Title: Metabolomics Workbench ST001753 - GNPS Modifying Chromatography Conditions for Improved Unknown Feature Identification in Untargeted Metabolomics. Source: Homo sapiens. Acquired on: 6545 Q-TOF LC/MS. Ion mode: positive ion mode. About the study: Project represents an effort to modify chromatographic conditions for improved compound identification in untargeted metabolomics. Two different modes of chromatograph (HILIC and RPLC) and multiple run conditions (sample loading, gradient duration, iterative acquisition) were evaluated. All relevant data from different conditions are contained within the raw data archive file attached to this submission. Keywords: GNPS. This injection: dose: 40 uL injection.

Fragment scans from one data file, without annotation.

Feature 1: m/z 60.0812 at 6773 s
44.0499:100,45.0576:31,
60.0803:9

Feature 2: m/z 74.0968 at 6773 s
46.0654:100,44.0498:28,
74.0963:22,45.0575:8

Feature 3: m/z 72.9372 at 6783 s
55.9346:100,72.9367:71,
45.0342:15,43.0178:11,
42.0336:10,41.0377:9,
44.0498:7,44.0134:7

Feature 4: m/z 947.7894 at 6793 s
46.0654:100,947.7831:15,
47.0694:4

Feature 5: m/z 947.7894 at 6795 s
46.0653:100,947.7833:15,
47.0684:6

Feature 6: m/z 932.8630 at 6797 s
46.0654:100,932.8633:12

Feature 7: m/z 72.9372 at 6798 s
55.9345:100,72.9372:78,
45.0339:17,41.0384:9,
45.0522:8,57.0556:6,
44.0132:5,58.0657:4

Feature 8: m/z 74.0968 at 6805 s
46.0655:100,44.0501:32,
74.0963:21,45.0570:6

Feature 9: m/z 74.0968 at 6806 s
46.0654:100,44.0499:43,
74.0964:19

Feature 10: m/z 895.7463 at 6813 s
598.4899:100,895.7555:77,
600.5052:61,878.7292:53,
597.4860:45,599.5007:33,
46.0654:32,261.2216:10,
601.5108:7,879.7302:6,
263.2363:5,81.0694:5

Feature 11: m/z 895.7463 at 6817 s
598.4903:100,895.7568:76,
600.5054:53,878.7290:46,
597.4871:40,599.5014:30,
46.0653:18,261.2204:7,
879.7333:6,601.5086:6

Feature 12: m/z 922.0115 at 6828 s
46.0655:100,922.0093:36

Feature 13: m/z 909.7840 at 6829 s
909.7818:100,892.7153:2,
627.5269:1,892.8065:1,
597.4739:1,46.0647:1,
609.5693:1,630.6132:1,
137.1296:1,598.4847:1,
194.1270:1,121.0503:1,
109.0746:1,893.7083:1,
860.7098:1,628.5212:1,
131.0840:1,629.4758:1

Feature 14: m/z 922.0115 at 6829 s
46.0654:100,922.0081:35

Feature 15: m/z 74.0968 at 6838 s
46.0655:100,44.0499:39,
74.0963:27,45.0576:8

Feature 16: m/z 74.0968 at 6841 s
46.0655:100,44.0499:37,
74.0963:21

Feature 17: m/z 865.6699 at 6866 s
865.6667:100,553.5132:3,
236.1000:2,551.4938:2,
593.5127:2,114.0652:2,
605.5467:2,272.1766:1,
849.2776:1,863.5661:1,
613.4705:1,549.7083:1,
293.2808:1,313.2739:1,
737.7122:1,97.1012:1,
819.6889:1,156.1354:1

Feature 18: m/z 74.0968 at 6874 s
46.0655:100,44.0498:39,
74.0966:25,45.0571:6

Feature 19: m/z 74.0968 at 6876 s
46.0655:100,44.0500:26,
74.0967:18

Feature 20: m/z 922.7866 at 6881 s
46.0654:100,922.7843:11

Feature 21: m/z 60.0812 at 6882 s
44.0500:100,45.0573:20,
60.0806:15

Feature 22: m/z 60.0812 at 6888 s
44.0496:100,45.0576:32,
60.0812:31,43.0175:5

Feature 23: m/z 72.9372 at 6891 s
72.9369:100,55.9345:84,
43.0183:13,44.0501:12

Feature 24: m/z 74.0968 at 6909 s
46.0654:100,44.0497:37,
74.0963:20,45.0573:5

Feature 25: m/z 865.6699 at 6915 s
865.6678:100,805.1831:2,
593.5539:1,81.0680:1,
46.0651:1,604.5291:1,
599.4934:1,746.5190:1,
520.9377:1,610.5845:1,
626.0068:1

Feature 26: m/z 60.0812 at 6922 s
44.0499:100,45.0577:34,
60.0813:14,43.0172:5

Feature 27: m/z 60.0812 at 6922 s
44.0499:100,45.0577:41,
60.0809:25,43.0177:5

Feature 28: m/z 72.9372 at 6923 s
72.9365:100,55.9342:43,
43.0176:20,42.0344:7,
70.0646:5,41.0388:3,
45.0332:2

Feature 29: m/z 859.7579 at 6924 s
859.7561:100,46.0653:51,
45.0455:7,211.1767:6,
137.1342:5,571.4628:4,
842.7385:4,631.1380:4,
627.5315:3,420.8437:3,
562.4811:3,179.1072:3,
599.5016:3,550.4930:3,
828.4621:3,361.1124:3,
813.4788:2,810.6898:2

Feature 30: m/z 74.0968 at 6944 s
46.0653:100,44.0499:26,
74.0961:15,45.0573:7

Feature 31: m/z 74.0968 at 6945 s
46.0653:100,74.0963:28,
44.0498:26

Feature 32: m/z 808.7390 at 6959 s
808.7377:100,184.0733:30,
185.0762:7,43.0172:6,
359.8274:6,509.4404:5,
579.5292:5,577.5204:5,
299.2674:5,495.4405:5,
535.4589:4,116.0790:4,
767.9713:3,553.4390:3,
592.4905:3,578.5291:3,
523.4661:3,358.1393:2

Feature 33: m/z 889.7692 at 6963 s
578.5219:100,577.5187:48,
579.5248:11,872.7357:10,
616.4999:6,114.0663:4

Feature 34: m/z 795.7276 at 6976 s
522.4588:100,496.4439:83,
578.5215:59,521.4561:47,
495.4401:46,550.4898:41,
524.4741:22,795.7247:22,
577.5175:19,523.4669:17,
549.4874:16,552.5086:6,
551.4984:6,579.5237:5,
497.4458:5,95.0855:4

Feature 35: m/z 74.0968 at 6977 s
46.0654:100,44.0500:31,
74.0966:16

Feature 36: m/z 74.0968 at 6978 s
46.0655:100,44.0498:30,
74.0962:19

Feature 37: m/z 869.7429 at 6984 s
573.4874:100,599.5027:55,
853.7253:19,524.4742:7,
263.2366:6,523.4707:5,
869.7330:4

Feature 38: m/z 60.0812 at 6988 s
44.0499:100,45.0574:24,
60.0811:10

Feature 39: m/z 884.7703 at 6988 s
884.7666:100,866.8315:48,
264.2676:21,867.8342:15,
586.5916:12,262.2482:5,
46.0662:4,364.3552:4,
573.4901:3,246.0865:3,
604.5934:3,584.5811:3,
620.3660:3,85.1000:3,
867.6896:2,599.4944:2,
57.0701:2

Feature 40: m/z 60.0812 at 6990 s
44.0499:100,45.0576:36,
60.0810:19,43.0187:10

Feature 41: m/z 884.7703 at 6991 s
884.7663:100,866.8290:58,
264.2687:23,867.8339:20,
586.5919:18,573.4787:11,
867.7287:5,151.1483:5,
587.4984:4,588.5096:3,
599.4973:3,589.4985:3,
247.2066:3,369.3470:3,
829.2803:3,46.0641:2,
743.4929:2

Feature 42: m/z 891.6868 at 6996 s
891.6841:100,580.5309:3,
159.1155:2,115.0677:2,
578.5131:2,184.0714:2,
575.4869:1,579.5279:1,
311.2404:1,829.8235:1,
122.1071:1,875.9609:1,
549.4407:1,606.5350:1,
471.3793:1,342.3109:1,
147.0760:1,218.1964:1

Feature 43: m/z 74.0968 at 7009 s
46.0655:100,44.0499:35,
74.0965:17

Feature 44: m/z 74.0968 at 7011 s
46.0654:100,44.0500:42,
74.0964:17,45.0576:10

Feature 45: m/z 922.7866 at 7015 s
46.0656:100,922.7806:14

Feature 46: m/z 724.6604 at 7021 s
46.0653:100,369.3511:94,
370.3558:13,161.1304:5

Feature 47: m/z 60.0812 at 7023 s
44.0498:100,45.0578:36,
60.0806:14,43.0178:6

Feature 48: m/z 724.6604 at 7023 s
369.3516:100,46.0655:99,
370.3569:11,367.3349:7,
147.1158:5,135.1143:4

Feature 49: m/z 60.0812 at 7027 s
44.0499:100,45.0575:33,
60.0811:24

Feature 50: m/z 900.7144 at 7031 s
900.7111:100,46.0654:89,
47.0686:5

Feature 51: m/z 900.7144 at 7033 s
900.7113:100,46.0655:74,
47.0690:6

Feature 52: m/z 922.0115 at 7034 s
922.0087:100,46.0654:89,
624.5033:4

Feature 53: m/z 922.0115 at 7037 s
922.0098:100,46.0655:96,
624.5023:4

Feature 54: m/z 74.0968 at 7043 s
46.0655:100,44.0500:35,
74.0966:28,45.0575:6

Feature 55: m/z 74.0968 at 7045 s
46.0654:100,44.0499:33,
74.0966:16,45.0574:7

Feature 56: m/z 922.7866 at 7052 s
46.0654:100,922.7805:13

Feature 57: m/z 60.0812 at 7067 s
44.0499:100,45.0573:20,
60.0815:8

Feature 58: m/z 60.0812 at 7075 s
44.0499:100,45.0576:27,
60.0813:17

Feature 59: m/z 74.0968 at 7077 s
46.0655:100,44.0499:26,
74.0963:18,45.0578:8

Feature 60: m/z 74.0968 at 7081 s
46.0654:100,44.0498:34,
74.0962:18,45.0574:4

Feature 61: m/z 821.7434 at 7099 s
522.4594:100,521.4554:52,
550.4899:47,548.4744:46,
821.7401:27,604.5365:25,
578.5214:24,549.4857:22,
576.5051:21,547.4705:21,
577.5170:9,523.4618:9,
575.5035:7,603.5344:7

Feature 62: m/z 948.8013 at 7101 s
46.0654:100,948.7955:13

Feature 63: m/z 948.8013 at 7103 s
46.0654:100,948.7977:15

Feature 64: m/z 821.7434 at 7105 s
522.4590:100,521.4556:52,
548.4743:51,550.4900:35,
821.7385:28,578.5218:25,
547.4703:22,576.5054:22,
604.5360:21,549.4855:19,
577.5164:11,575.5020:9,
523.4639:8,603.5327:8,
524.4756:5,95.0849:4

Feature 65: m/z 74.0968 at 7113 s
46.0653:100,44.0499:24,
74.0967:23,45.0577:5

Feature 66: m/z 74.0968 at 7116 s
46.0655:100,44.0498:24,
74.0967:19,45.0575:5

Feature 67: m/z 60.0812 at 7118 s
44.0500:100,45.0578:41,
60.0808:20

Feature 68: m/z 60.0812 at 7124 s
44.0500:100,45.0578:20,
60.0814:17

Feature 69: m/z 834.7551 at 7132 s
834.7502:100,184.0742:18,
575.5108:4,537.4703:3,
46.0656:3,559.4587:3,
759.7537:3,314.2731:3,
538.4824:3,577.4977:2,
338.2774:2,502.3287:2,
547.4708:2,535.4451:2,
651.5305:2,549.4735:2,
819.5657:2,523.4733:2

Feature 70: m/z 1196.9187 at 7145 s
768.5519:100,1196.9136:85,
627.5323:45,769.5516:12,
570.3881:9,628.5407:8,
341.3024:6

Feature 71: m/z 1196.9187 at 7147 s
1196.9144:100,768.5504:88,
627.5312:71,769.5526:15,
570.3893:13,341.3039:7,
628.5359:5,142.0267:4

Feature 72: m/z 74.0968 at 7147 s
46.0656:100,44.0501:39,
74.0965:15

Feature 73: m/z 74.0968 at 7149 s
46.0658:100,44.0499:36,
74.0967:24,45.0574:5

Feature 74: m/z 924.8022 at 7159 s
46.0655:100,924.7985:12
